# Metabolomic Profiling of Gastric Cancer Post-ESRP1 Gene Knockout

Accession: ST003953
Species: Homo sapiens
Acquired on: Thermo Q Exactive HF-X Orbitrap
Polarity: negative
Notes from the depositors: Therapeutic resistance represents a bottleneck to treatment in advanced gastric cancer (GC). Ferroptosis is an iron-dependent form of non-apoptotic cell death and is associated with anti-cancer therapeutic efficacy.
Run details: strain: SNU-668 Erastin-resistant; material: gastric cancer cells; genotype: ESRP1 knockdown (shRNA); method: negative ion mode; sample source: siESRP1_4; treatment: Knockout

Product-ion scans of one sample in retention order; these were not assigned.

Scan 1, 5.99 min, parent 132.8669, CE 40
92.024 (6), 99.925 (4), 115.919 (10), 132.867 (100)

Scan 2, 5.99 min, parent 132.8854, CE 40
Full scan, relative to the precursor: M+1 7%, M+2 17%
92.024 (3), 99.924 (2), 107.034 (2), 115.919 (5), 132.886 (100)

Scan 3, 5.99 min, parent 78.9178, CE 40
78.897 (1), 78.918 (100), 78.958 (6)

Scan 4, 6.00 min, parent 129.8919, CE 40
61.987 (15), 85.065 (7), 100.990 (5), 129.892 (100)

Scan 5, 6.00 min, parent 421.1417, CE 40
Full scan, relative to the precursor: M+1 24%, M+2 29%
80.194 (32), 94.924 (55), 130.889 (100)

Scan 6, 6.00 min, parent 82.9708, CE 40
57.132 (89), 60.412 (100)

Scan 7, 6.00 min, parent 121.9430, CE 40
61.987 (100), 68.721 (3), 94.956 (6), 100.052 (3), 109.443 (4)

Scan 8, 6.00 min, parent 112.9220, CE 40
68.995 (38), 78.984 (17), 112.922 (100)

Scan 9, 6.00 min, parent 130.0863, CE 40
61.987 (25), 130.087 (100)

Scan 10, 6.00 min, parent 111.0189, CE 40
68.995 (49), 111.021 (100)

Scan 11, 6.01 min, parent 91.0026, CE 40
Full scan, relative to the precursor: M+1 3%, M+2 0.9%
56.565 (85), 74.709 (81), 80.138 (100), 80.150 (93), 82.489 (85)

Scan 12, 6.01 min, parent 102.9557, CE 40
56.921 (77), 57.033 (100), 62.987 (65), 87.499 (76)

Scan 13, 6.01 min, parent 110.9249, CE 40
68.994 (40), 110.925 (100)

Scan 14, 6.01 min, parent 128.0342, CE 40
61.987 (25), 63.843 (10), 70.233 (9), 128.034 (100)

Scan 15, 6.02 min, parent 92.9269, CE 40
67.576 (1), 92.927 (100)

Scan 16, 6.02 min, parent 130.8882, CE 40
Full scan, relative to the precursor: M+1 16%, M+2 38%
130.086 (4), 130.888 (100), 131.070 (1)

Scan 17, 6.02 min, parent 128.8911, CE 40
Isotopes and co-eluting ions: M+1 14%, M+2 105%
61.987 (3), 64.044 (1), 128.891 (100)

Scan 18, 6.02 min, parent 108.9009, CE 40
89.417 (23), 108.900 (100)

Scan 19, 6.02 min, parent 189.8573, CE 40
61.987 (16), 80.111 (1), 102.948 (3), 127.869 (1), 143.864 (100), 144.865 (2), 145.861 (12), 161.876 (13), 163.875 (1), 189.858 (13)

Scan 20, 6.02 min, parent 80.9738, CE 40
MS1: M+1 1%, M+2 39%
80.916 (100)

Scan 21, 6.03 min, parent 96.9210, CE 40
78.958 (100), 96.921 (86)

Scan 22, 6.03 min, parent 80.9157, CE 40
80.916 (100)

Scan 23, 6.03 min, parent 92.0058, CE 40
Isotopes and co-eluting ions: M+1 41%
60.354 (92), 79.657 (95), 89.980 (100)

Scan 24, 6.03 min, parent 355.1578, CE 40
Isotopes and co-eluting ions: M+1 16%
61.986 (2), 79.956 (3), 162.838 (3), 183.012 (23), 184.015 (4), 185.005 (4), 199.007 (28), 200.011 (4), 275.200 (3), 297.111 (7), 352.426 (3), 355.160 (100)

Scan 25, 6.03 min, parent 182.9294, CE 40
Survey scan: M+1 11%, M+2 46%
61.987 (100), 182.929 (56)

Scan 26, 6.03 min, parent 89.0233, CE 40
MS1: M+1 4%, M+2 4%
71.013 (3), 73.935 (1), 87.008 (2), 89.023 (100)

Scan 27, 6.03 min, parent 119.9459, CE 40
61.987 (100), 92.959 (1), 119.946 (3)

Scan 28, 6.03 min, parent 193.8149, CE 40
61.987 (2), 158.846 (10), 160.841 (100), 193.815 (5)

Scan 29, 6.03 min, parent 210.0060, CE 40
61.987 (100)

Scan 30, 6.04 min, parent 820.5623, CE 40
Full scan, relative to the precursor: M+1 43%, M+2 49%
61.987 (18), 78.958 (8), 96.962 (2), 281.249 (100), 281.319 (5), 282.250 (15), 303.079 (3), 383.210 (3), 770.571 (39), 771.580 (16)

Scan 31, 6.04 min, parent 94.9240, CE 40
78.958 (14), 79.955 (1), 80.088 (1), 80.111 (1), 94.924 (100)

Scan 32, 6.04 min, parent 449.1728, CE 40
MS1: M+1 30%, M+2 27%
73.972 (84), 182.860 (77), 183.172 (72), 253.213 (100)

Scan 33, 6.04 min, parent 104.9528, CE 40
55.125 (89), 68.582 (75), 80.141 (100)

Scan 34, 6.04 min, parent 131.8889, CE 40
67.410 (8), 115.920 (31), 131.889 (100)

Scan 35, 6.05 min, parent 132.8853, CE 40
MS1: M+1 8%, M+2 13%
92.024 (4), 99.925 (4), 107.035 (2), 115.920 (7), 132.886 (100)

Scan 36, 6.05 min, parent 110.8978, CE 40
68.995 (93), 110.899 (100)

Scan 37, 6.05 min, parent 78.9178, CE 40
56.052 (1), 78.918 (100)

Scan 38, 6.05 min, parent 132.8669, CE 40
92.024 (10), 99.925 (8), 115.920 (9), 132.866 (100)

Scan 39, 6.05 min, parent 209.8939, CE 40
61.987 (100)

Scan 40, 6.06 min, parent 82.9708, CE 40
50.973 (91), 53.975 (70), 59.047 (82), 60.905 (87), 66.927 (100), 67.038 (84), 73.081 (78)

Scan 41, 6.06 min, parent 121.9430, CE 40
61.987 (100), 91.112 (3), 109.087 (3), 121.942 (5)

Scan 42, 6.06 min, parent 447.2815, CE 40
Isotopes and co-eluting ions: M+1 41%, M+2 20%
74.024 (10), 87.980 (8), 94.924 (11), 411.305 (100), 412.307 (15), 447.283 (53)

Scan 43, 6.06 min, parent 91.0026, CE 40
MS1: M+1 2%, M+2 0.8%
59.760 (100)

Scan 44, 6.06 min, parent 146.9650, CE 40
61.987 (100), 98.269 (2), 104.959 (7), 120.954 (18)

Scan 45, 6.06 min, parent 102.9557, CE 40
50.832 (81), 52.185 (73), 57.807 (65), 66.108 (63), 80.146 (100)

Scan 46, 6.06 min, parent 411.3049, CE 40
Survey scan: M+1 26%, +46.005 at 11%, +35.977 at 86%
98.068 (1), 183.012 (1), 290.221 (1), 291.229 (1), 328.273 (1), 346.285 (2), 347.289 (3), 348.297 (1), 349.304 (1), 353.179 (2), 357.270 (1), 366.311 (1), 367.312 (1), 411.305 (100)

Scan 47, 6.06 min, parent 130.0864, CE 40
61.987 (42), 130.086 (100)

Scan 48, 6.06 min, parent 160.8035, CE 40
125.873 (76), 143.864 (100)

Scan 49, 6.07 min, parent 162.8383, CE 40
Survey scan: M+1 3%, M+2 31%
61.987 (1), 162.838 (100)

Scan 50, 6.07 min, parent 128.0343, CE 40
59.420 (14), 61.987 (50), 108.569 (12), 128.034 (100)

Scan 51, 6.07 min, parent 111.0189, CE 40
68.994 (53), 111.019 (100)

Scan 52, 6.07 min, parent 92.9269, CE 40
83.689 (1), 92.927 (100)

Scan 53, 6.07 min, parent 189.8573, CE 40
61.987 (17), 102.948 (2), 141.869 (1), 143.864 (100), 144.865 (3), 145.861 (13), 161.875 (12), 163.872 (1), 189.858 (10)

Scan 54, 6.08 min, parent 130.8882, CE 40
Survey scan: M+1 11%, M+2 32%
61.987 (5), 115.920 (5), 130.888 (100)

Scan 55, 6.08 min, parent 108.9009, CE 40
97.975 (32), 108.900 (100)

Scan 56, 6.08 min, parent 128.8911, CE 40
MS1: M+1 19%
61.987 (9), 80.134 (3), 112.763 (2), 128.892 (100)

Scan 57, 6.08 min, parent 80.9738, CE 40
66.080 (100)

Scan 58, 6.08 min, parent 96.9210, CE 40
75.408 (6), 78.958 (70), 96.921 (100)

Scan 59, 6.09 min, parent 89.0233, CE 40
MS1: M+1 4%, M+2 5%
71.013 (2), 80.065 (1), 87.008 (3), 89.023 (100)

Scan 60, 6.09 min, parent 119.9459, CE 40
61.987 (100), 119.945 (3)

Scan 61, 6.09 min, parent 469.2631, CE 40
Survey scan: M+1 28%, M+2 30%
80.063 (1), 154.198 (1), 291.225 (1), 303.061 (1), 346.280 (1), 347.285 (2), 367.314 (1), 411.304 (31), 412.309 (8), 469.262 (100)

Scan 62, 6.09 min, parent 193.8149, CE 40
61.987 (1), 158.846 (10), 160.841 (100), 160.891 (1), 193.815 (4)

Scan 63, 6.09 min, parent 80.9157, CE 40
80.916 (100)

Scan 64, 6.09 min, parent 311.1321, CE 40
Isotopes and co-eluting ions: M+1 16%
61.987 (16), 79.956 (18), 92.928 (11), 94.924 (14), 119.946 (18), 155.990 (47), 179.060 (11), 183.011 (100), 184.018 (20), 197.033 (14), 197.997 (14), 247.170 (92), 303.058 (13), 303.123 (14)

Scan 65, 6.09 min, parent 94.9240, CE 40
62.950 (1), 78.958 (11), 79.956 (2), 94.924 (100)

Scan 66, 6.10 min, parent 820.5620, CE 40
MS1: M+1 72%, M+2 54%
61.987 (26), 78.958 (6), 92.926 (2), 168.043 (3), 224.069 (2), 281.248 (100), 282.252 (14), 303.083 (2), 506.334 (2), 770.569 (38), 771.575 (17), 772.577 (2)

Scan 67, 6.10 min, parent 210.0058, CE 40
61.987 (100), 127.869 (2), 129.866 (1)

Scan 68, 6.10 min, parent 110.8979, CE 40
62.060 (34), 68.994 (88), 110.897 (100)

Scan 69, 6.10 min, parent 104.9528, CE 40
77.794 (100), 80.620 (99)

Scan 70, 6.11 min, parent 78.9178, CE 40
78.918 (100), 78.958 (4)

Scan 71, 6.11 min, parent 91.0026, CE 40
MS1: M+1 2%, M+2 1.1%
62.753 (83), 80.371 (100), 88.873 (91)

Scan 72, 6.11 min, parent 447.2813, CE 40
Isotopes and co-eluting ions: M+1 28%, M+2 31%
94.924 (16), 168.209 (8), 271.199 (9), 411.307 (100), 412.304 (24), 447.282 (66)

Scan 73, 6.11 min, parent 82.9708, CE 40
51.687 (100), 67.103 (100)

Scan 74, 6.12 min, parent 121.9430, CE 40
61.987 (100), 63.992 (4), 94.029 (4), 121.944 (3)

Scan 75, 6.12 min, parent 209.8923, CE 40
61.987 (100), 127.869 (2), 129.866 (1)

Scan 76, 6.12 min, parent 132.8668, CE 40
92.024 (12), 99.925 (32), 115.920 (66), 116.919 (9), 132.866 (100)

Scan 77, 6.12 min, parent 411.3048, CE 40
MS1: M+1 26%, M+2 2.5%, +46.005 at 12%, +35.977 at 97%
119.945 (1), 183.012 (1), 290.222 (2), 291.228 (1), 329.276 (1), 345.275 (1), 346.283 (1), 347.290 (3), 348.292 (1), 353.180 (2), 355.193 (1), 366.305 (1), 367.314 (1), 411.305 (100)

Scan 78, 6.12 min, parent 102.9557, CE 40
55.688 (78), 61.987 (100)

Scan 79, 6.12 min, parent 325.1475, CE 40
79.957 (7), 92.927 (28), 93.034 (6), 94.924 (9), 120.021 (5), 140.946 (6), 155.989 (19), 170.005 (10), 183.012 (100), 184.017 (12), 211.005 (7), 261.183 (35), 262.192 (8), 303.095 (7)

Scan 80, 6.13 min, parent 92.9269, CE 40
92.927 (100), 93.033 (1)

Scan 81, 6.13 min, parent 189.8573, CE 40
61.987 (18), 102.948 (1), 120.844 (1), 143.864 (100), 144.864 (2), 145.861 (14), 145.885 (1), 161.874 (11), 189.857 (12)

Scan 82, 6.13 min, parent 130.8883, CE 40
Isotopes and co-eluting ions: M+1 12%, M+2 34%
61.987 (16), 100.932 (9), 113.925 (5), 115.919 (38), 130.888 (100)

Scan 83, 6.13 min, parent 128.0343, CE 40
54.364 (9), 61.987 (46), 65.426 (9), 128.034 (100)

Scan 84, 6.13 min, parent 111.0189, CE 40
67.940 (20), 68.995 (51), 111.019 (100)

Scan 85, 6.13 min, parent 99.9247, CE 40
60.340 (4), 81.927 (4), 99.925 (100)

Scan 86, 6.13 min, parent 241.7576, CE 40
160.841 (76), 162.838 (100), 164.837 (12), 241.756 (32)

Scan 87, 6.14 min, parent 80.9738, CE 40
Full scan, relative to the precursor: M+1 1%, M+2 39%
80.916 (100)

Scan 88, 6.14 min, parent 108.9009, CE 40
108.900 (100)

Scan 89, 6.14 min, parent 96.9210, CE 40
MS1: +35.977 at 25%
60.352 (7), 73.137 (6), 78.958 (60), 96.921 (100)

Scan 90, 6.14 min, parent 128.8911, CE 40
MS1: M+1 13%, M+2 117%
50.895 (6), 61.987 (44), 113.924 (6), 128.892 (100)

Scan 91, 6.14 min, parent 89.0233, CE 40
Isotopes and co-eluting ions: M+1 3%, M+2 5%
62.339 (1), 65.793 (1), 71.013 (3), 87.008 (2), 89.023 (100)
